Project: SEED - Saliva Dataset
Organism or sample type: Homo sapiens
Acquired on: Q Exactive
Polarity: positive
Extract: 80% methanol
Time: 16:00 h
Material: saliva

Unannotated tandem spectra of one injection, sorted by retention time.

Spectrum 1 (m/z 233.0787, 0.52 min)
62.8839:27 71.0902:24 84.0807:54 84.9598:134 158.9291:30 173.0138:39 176.9382:114 188.8254:36 193.9711:33 215.0834:39 233.0776:999

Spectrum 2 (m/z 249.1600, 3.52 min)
81.9131:44 84.9599:106 151.9242:51 192.2003:58 192.9113:80 226.0743:53 226.9221:50 237.1587:44 249.1577:999

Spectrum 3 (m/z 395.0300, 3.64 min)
120.0681:54 130.0165:61 249.8221:74 259.1953:65 291.9067:63 292.2449:73 367.0374:757 368.0414:84 370.0275:68 385.0488:999 390.0536:89

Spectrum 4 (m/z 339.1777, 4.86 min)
81.0336:85 85.0284:108 91.9119:149 339.1776:999

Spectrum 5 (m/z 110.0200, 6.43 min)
53.0391:13 55.0547:16 68.0260:13 69.0450:16 72.9373:34 77.9989:105 81.0336:92 82.0369:11 86.0065:19 87.0041:999 88.0042:91 90.9476:32 93.0446:10 96.0093:104 97.0094:46

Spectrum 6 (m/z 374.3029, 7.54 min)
57.0705:111 77.9434:55 80.9482:56 93.0625:49 243.9701:55 246.9608:63 263.0471:379 319.1078:399 374.3022:999

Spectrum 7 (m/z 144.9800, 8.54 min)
62.9294:176 103.9555:117 121.9661:999 122.9698:14 144.9821:55

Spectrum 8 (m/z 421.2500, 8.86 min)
53.0036:52 66.9196:44 85.0394:49 289.0096:54 335.1662:213 337.1833:95 339.1987:125 355.1914:87 357.2090:999 358.2110:64 375.2192:338

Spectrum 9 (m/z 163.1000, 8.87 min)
55.9348:18 71.9295:47 72.9374:357 89.9401:15 90.9478:112 94.0654:11 105.0332:53 108.9583:16 112.9667:15 113.9637:984 115.9428:14 121.0762:14 122.0713:95 123.0548:11 123.0789:37 123.0921:16 131.9742:464 133.9534:19 135.0917:13 136.0869:38 146.0712:31 147.0916:11 154.9900:18 163.0978:999

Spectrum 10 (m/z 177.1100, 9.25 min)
88.0212:702 89.0594:840 95.0602:886 98.0244:680 135.0666:859 136.0866:999 153.9373:788

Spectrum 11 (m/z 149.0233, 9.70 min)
121.0285:213 149.0233:999

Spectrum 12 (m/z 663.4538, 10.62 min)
57.0703:305 128.8694:35 146.8694:34 167.0183:43 172.9321:45 186.0390:45 327.0776:289 360.8300:43 383.1424:395 402.3728:41 439.2038:678 440.2104:63 493.5403:46 495.2661:999 496.2719:79 551.3263:471 607.3904:159 624.5091:46
